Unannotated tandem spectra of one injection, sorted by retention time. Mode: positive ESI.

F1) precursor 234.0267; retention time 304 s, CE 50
50.946/979
56.058/891
131.000/999
169.154/832
230.986/779

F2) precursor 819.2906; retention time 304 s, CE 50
124.935/123
138.852/130
386.823/135
464.878/148
478.214/118
483.132/140
497.143/380
498.140/619
521.678/137
557.160/999
616.180/998
628.096/151

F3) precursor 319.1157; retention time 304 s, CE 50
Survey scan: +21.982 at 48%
54.004/800
109.048/841
166.813/771
234.795/760
293.795/999
296.290/912

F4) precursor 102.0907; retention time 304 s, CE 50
46.065/596
74.096/659
102.091/999

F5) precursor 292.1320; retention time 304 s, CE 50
60.081/999
70.066/246
97.052/276
129.894/249

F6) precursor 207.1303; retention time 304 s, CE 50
85.028/999
86.032/985
87.033/539
88.036/887
119.992/366
207.131/504

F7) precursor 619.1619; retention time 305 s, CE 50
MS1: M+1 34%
500.148/106
501.140/738
560.156/378
619.169/999

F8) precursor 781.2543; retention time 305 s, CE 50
228.419/761
557.164/798
616.171/999
644.076/550

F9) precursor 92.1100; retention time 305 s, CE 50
42.034/112
44.049/145
46.064/523
47.053/999
92.110/530

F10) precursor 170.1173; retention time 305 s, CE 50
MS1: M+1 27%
55.054/999
86.946/804
93.058/873
103.955/785
163.833/668

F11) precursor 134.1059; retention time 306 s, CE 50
44.049/211
86.096/999
87.100/100
88.103/332

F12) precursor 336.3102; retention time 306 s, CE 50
54.085/907
226.248/950
262.305/946
308.944/999

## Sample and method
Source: Homo sapiens (uninfected)
Acquired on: Thermo Orbitrap Exploris 240
Health: uninfected
Material: red blood cells
Dose: 41 µM
Time: 12 h
Sample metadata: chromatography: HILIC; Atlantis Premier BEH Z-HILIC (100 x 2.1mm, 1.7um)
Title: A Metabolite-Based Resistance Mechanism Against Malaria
